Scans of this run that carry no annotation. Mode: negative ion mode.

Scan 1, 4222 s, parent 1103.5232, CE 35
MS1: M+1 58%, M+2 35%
927.348 100
1085.720 53

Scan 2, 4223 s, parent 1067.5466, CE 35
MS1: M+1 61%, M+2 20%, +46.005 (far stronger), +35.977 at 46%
377.239 3
563.579 4
583.640 8
651.624 27
679.462 6
723.373 10
733.458 39
741.563 38
751.635 13
759.483 4
878.847 3
879.488 62
903.185 5
903.845 3
921.529 20
941.605 12
967.583 100
1005.387 13
1025.531 14
1049.463 86

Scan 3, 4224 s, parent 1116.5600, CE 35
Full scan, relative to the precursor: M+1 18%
329.364 11
594.402 6
854.563 11
958.173 10
960.334 7
990.447 58
996.037 6
1004.429 21
1016.438 100
1017.424 7
1098.798 6

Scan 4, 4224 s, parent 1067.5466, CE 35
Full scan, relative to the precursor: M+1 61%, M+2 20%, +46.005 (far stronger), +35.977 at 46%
457.268 8
583.359 11
651.573 38
652.607 17
723.255 23
724.284 14
733.501 36
734.449 23
741.483 52
742.519 18
751.554 10
879.497 74
880.548 53
921.604 16
922.528 13
941.621 12
942.743 6
967.583 71
968.657 52
1026.686 7
1049.421 100
1050.526 83

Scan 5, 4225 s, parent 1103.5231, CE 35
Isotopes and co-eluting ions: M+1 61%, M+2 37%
553.100 7
624.248 23
763.485 6
779.501 47
797.011 14
959.227 100
959.850 15
979.514 23
1068.597 8
1085.856 30

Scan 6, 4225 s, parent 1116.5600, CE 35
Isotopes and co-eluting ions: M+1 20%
476.296 5
650.651 5
666.526 6
692.644 6
741.438 9
742.441 4
791.565 9
838.778 6
855.452 9
902.676 10
1015.598 5
1016.521 100

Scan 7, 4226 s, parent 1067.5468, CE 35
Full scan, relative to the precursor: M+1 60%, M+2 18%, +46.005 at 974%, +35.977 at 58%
457.371 15
563.571 14
583.514 15
651.555 39
652.513 26
723.464 22
733.482 55
734.554 35
741.466 57
742.524 35
759.604 9
879.462 82
880.606 36
921.490 25
922.585 17
941.341 10
967.634 92
968.584 100
1005.401 14
1025.691 12
1049.436 97
1050.454 97

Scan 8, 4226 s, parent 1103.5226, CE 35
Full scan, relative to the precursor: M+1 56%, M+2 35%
1085.633 100

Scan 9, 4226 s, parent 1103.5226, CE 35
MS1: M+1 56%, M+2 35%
317.106 15
744.316 34
779.592 56
874.358 10
917.264 55
959.508 100
979.635 34
1086.174 46

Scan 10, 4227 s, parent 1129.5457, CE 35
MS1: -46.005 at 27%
536.498 28
621.629 12
782.596 36
801.349 34
803.378 14
887.676 47
942.704 88
945.090 86
1007.521 36
1066.458 100
1069.625 50
1070.516 12
1071.714 52
1085.112 30
1091.447 92
1092.447 50
1093.720 38
1111.969 33

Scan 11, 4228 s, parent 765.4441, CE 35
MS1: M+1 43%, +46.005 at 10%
409.401 3
425.382 5
437.426 15
457.452 48
497.403 3
525.589 4
553.680 8
615.448 100
633.679 6
721.586 3

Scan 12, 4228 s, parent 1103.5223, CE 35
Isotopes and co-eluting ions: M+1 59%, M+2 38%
335.077 7
356.848 6
479.124 9
605.788 5
779.451 100
784.442 7
891.807 5
924.734 11
943.314 57
957.588 13
959.495 51
977.429 8
979.697 25
1067.527 5
1069.458 14
1085.807 29

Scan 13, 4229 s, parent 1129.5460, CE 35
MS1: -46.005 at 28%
623.586 15
712.355 37
742.111 24
873.237 20
945.501 15
946.915 10
968.432 9
1049.507 30
1051.559 50
1067.614 34
1068.512 37
1069.462 100
1071.259 28
1091.623 41
1111.346 25

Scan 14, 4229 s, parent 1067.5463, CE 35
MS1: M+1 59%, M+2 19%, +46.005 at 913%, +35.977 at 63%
583.425 9
584.541 8
651.515 11
652.572 27
653.462 8
724.406 13
733.406 10
734.484 45
735.427 13
741.569 19
742.499 32
743.536 11
879.507 11
880.491 68
881.625 25
922.606 15
968.080 20
968.695 57
969.584 43
1006.443 10
1050.414 100
1051.587 48

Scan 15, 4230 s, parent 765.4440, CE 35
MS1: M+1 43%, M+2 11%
437.443 17
457.449 37
525.507 7
553.574 9
597.426 4
615.443 100
633.586 5

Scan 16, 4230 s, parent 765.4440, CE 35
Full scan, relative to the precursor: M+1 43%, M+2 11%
437.387 17
438.433 6
457.408 57
458.451 19
497.386 4
525.607 6
527.207 4
553.383 13
571.498 5
615.446 100
616.519 41
633.784 5
634.743 4

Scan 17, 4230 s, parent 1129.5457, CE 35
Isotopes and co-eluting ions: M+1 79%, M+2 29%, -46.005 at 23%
474.334 12
772.985 22
803.664 100
946.453 28
965.547 5
1003.439 27
1066.143 26
1069.853 88
1090.894 24
1091.542 93

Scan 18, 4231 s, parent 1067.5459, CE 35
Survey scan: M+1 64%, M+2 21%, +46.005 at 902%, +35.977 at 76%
584.538 12
651.480 16
652.563 31
653.509 7
724.380 26
733.619 16
734.547 34
735.484 10
741.683 11
742.517 37
743.537 7
879.814 19
880.544 67
881.608 17
922.525 15
923.554 8
942.640 14
967.672 10
968.588 93
969.635 35
1050.462 100
1051.502 33

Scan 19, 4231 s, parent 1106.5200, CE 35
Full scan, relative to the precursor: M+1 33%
432.343 20
521.252 44
779.262 94
780.414 100
798.941 46
866.471 11
894.378 8
923.755 31
926.852 31
938.800 52
942.731 26
959.944 26
960.558 43
1061.562 35
1086.054 66
1087.063 20

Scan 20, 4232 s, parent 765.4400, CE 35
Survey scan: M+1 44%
437.497 19
457.501 38
497.423 7
525.567 7
553.425 12
615.447 100

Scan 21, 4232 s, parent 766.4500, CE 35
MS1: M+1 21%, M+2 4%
409.497 3
437.516 16
438.454 5
457.418 43
458.464 12
497.426 4
525.575 7
553.426 7
554.444 5
615.477 100
616.526 43
633.677 4

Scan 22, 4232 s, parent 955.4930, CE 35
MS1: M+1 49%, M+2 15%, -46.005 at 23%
453.745 15
457.119 11
459.961 32
523.268 26
565.568 30
616.752 16
717.320 35
795.332 8
797.785 32
849.565 22
850.808 76
851.476 79
893.320 43
895.556 37
912.242 46
913.469 82
937.545 100

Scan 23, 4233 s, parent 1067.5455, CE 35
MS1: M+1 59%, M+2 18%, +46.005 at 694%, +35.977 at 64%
584.519 16
651.447 18
652.548 26
653.767 12
724.252 18
733.426 16
734.514 29
735.599 12
741.537 14
742.476 43
743.543 8
752.612 9
880.365 64
881.606 25
922.491 18
942.634 10
967.794 9
968.564 80
969.660 37
1026.530 8
1050.400 100
1051.535 41

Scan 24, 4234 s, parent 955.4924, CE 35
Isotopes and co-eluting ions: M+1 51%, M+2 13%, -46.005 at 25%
294.856 9
452.979 7
525.614 5
526.381 19
539.461 14
595.028 27
617.411 11
666.913 8
703.521 20
704.528 15
722.654 11
851.205 58
887.418 19
893.617 100
895.454 23
910.442 7
911.332 9
913.468 62
919.365 14
937.489 51

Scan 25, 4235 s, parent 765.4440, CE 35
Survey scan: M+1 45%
307.097 5
409.221 7
437.482 20
438.529 12
455.475 3
457.439 40
458.526 12
525.697 11
553.317 6
554.506 8
615.507 100
616.435 59
633.562 3

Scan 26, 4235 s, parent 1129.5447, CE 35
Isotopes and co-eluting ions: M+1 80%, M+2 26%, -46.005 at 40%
638.128 4
804.564 7
945.386 7
946.301 7
985.328 7
1067.591 100
1070.730 6

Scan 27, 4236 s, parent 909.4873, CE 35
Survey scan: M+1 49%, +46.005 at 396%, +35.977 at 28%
407.453 22
423.445 4
435.455 28
455.439 46
495.572 5
523.501 29
525.504 5
551.511 8
569.452 10
595.351 12
613.545 58
701.408 35
719.467 5
745.322 6
763.607 9
847.403 27
891.548 100

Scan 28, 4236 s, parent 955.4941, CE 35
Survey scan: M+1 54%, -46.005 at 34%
523.522 42
539.476 9
609.565 55
616.501 16
629.594 25
669.195 9
703.380 33
705.294 24
795.700 65
850.581 34
851.557 74
894.027 13
911.290 12
913.572 100
937.475 78

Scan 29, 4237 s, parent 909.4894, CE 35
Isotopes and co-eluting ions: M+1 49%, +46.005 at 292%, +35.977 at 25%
391.433 6
407.373 14
435.484 16
455.465 45
523.357 20
551.539 7
595.151 10
613.532 64
701.550 35
719.399 7
745.490 6
763.478 19
847.516 35
891.519 100

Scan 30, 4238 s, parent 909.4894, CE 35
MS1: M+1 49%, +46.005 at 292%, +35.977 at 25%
407.496 28
408.499 8
435.349 29
436.500 11
453.317 8
455.362 60
456.467 29
523.464 27
524.399 17
551.427 10
569.277 9
595.395 13
613.417 75
614.491 56
701.461 22
702.521 13
763.407 14
764.529 12
847.455 39
848.481 21
891.445 100
892.501 86

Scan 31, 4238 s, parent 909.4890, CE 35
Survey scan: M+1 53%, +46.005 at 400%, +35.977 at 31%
391.069 6
407.369 16
435.318 18
455.405 39
523.398 17
551.273 8
569.504 9
613.432 61
701.408 30
719.639 5
745.741 11
763.493 16
847.536 32
891.554 100

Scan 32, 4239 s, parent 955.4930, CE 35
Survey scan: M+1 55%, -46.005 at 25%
497.100 25
501.174 36
523.836 22
597.503 35
627.509 9
633.409 25
722.342 72
732.398 16
749.538 20
777.356 42
784.385 16
795.607 72
810.536 38
830.499 39
846.244 100
852.976 42
856.377 31
895.847 15
897.302 12
914.798 10
938.471 12
939.600 100

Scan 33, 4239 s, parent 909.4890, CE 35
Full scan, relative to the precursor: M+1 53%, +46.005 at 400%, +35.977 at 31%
407.393 18
408.497 13
435.446 24
436.533 14
455.456 61
456.509 28
523.439 34
524.459 10
551.373 10
569.297 12
595.308 15
613.430 100
614.480 62
701.584 37
702.543 9
719.607 12
763.519 20
764.544 19
847.434 30
848.477 33
891.469 98
892.499 94

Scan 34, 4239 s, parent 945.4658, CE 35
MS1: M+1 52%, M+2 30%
511.749 45
599.132 60
765.417 100

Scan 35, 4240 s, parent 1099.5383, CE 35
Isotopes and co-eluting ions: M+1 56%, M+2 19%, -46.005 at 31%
765.778 21
803.729 52
970.236 16
1006.920 100
1031.949 38
1081.500 56

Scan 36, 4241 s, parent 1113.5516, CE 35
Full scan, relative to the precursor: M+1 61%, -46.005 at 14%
907.492 32
1025.511 23
1053.131 34
1093.783 100

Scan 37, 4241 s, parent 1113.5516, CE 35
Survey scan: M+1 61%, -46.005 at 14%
841.413 42
868.530 25
1000.745 100
1038.290 24
1052.910 41
1078.325 47

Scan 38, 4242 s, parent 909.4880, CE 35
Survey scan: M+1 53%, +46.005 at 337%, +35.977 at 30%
407.320 19
408.465 7
435.441 31
436.464 14
455.378 42
456.466 22
497.427 7
523.558 22
524.550 17
552.515 7
569.362 9
570.289 6
595.221 9
613.435 89
614.480 50
701.427 27
702.492 15
763.628 17
847.483 31
848.484 33
891.440 100
892.595 84

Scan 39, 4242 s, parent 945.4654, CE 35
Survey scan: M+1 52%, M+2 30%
909.582 100
911.629 7

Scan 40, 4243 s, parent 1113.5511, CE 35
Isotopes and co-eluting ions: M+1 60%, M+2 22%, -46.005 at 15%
657.511 25
923.577 8
1035.527 11
1053.310 100
1075.309 7
1077.447 10
1095.377 30

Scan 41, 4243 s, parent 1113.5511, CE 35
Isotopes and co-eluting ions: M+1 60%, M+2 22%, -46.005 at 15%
868.354 41
946.581 100
1010.344 91
1053.763 68
1054.855 68

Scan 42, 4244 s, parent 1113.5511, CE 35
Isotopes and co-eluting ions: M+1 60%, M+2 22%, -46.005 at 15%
696.346 12
935.772 50
999.556 28
1055.643 100
1056.256 88
1061.275 29
1079.325 53
1097.304 69

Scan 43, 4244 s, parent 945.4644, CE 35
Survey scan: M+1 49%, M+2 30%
512.557 12
909.558 100

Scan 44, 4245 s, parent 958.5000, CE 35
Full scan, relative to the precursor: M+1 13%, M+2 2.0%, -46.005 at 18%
345.791 67
354.170 26
393.466 43
483.395 20
526.385 20
538.377 99
564.690 87
572.211 100
588.658 43
597.558 35
613.323 31
616.292 27
619.526 35
722.432 83
733.576 20
739.200 19
775.819 48
782.501 22
813.609 39
846.500 50
847.558 46
872.207 27

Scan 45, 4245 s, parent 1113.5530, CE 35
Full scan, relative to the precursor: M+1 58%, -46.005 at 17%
1053.605 100
1068.032 10
1075.141 12

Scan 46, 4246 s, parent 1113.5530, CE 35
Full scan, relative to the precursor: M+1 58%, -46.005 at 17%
781.485 13
926.667 73
1028.101 52
1040.624 100
1053.680 32
1054.691 60
1076.327 49
1087.692 24

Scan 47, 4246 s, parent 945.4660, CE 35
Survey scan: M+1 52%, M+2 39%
621.368 100
727.758 99
910.461 70

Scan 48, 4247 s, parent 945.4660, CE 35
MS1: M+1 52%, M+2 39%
271.193 11
479.300 20
651.410 100
713.358 6
737.732 19
783.329 17
920.211 30

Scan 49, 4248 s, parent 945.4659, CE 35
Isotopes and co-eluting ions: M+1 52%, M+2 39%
699.436 100

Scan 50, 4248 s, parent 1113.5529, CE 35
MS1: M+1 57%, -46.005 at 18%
958.525 45
975.811 22
1004.350 37
1025.882 24
1027.659 7
1031.465 67
1055.553 100

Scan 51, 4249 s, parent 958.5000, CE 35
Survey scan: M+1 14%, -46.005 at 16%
414.012 19
538.560 17
542.850 22
564.348 33
578.610 15
618.429 27
620.277 18
633.556 20
722.270 65
723.374 66
741.401 15
750.586 38
784.564 33
810.381 65
811.119 29
846.402 95
847.498 100
896.729 32
899.628 23
900.340 12
914.402 59
939.581 27

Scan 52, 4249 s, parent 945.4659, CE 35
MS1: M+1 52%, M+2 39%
651.454 100
661.490 33
737.505 30
783.301 29
784.552 20
801.475 53
910.407 21
930.798 33

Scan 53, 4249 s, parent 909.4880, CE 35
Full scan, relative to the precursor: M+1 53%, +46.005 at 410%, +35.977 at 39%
407.353 7
408.431 11
435.465 9
436.460 6
455.487 18
456.411 31
523.624 7
524.598 13
525.466 5
596.365 6
613.623 21
614.446 59
615.553 13
701.625 9
702.439 21
703.460 8
764.528 8
765.497 7
848.435 30
849.467 13
892.477 100
893.572 34

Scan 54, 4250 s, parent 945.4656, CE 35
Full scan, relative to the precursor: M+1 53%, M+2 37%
650.391 39
886.639 23
909.640 35
910.698 30
912.400 60
914.638 100

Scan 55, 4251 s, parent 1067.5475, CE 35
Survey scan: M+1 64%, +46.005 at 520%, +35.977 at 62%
395.242 4
457.488 13
563.478 5
583.593 8
635.477 28
651.584 24
707.379 24
723.408 11
725.454 9
733.399 28
741.593 41
751.638 8
759.631 8
879.517 62
905.616 4
921.503 13
941.705 19
967.546 100
1005.501 11
1025.755 11
1049.373 100
1050.084 4

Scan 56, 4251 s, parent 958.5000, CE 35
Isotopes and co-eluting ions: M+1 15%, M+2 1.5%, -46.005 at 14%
471.762 10
502.335 48
523.475 25
525.333 19
526.705 21
564.370 34
632.440 12
633.367 18
722.541 100
732.522 11
734.703 27
740.495 34
808.062 18
826.279 25
846.413 22
864.488 22
870.302 15
895.667 22
896.707 43
899.530 27
912.545 14
940.348 51

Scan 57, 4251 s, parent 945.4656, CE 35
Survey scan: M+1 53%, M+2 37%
525.289 6
526.568 10
651.273 100
652.245 11
669.535 11
738.347 10
783.204 20
801.555 42
903.431 11
909.679 16

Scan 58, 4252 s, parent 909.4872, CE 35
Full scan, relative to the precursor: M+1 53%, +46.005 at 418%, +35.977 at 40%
407.478 9
408.460 7
435.342 10
436.484 17
455.435 23
456.500 29
457.411 11
523.406 11
524.484 15
525.494 7
552.557 6
596.404 10
613.476 18
614.425 50
615.402 15
702.445 17
703.441 9
764.495 12
848.446 29
849.503 11
892.494 100
893.515 41

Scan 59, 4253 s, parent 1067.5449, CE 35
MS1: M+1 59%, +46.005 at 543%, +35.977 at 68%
457.437 6
567.590 4
583.571 12
635.474 41
651.543 21
663.395 7
707.325 49
723.309 21
733.531 34
741.510 28
751.457 8
759.677 4
877.424 6
879.531 73
921.478 23
941.583 27
967.610 100
1005.608 9
1025.549 10
1030.569 6
1048.996 19
1049.615 96

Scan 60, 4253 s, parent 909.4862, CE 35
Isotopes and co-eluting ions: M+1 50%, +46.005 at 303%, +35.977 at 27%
391.295 8
408.498 13
435.361 11
436.388 15
437.454 9
455.441 26
456.466 33
457.455 12
523.466 7
524.613 20
552.406 8
613.434 16
614.401 76
615.457 23
702.411 25
703.505 9
764.573 15
765.555 8
848.462 43
849.417 20
892.470 100
893.485 50

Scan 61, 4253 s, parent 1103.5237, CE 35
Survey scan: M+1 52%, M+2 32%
1067.632 100

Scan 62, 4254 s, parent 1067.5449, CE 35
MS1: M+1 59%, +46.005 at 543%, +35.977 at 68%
635.440 40
636.462 28
651.526 26
652.526 18
707.332 33
708.277 26
723.235 16
733.505 31
734.570 16
741.472 32
742.523 22
879.535 50
880.474 42
921.536 15
922.635 13
941.602 13
942.603 13
967.566 74
968.621 78
1025.739 10
1049.467 100
1050.450 89

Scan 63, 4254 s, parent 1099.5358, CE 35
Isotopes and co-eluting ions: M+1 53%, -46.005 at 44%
759.667 100
773.655 11
985.500 74
1001.769 38
1009.519 20
1010.168 58
1038.890 7

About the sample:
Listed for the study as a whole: food metagenome, blank sample
MS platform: LTQ-FT (Thermo Fisher Scientific)
Sample: organism: food metagenome; food: Tofu
Title: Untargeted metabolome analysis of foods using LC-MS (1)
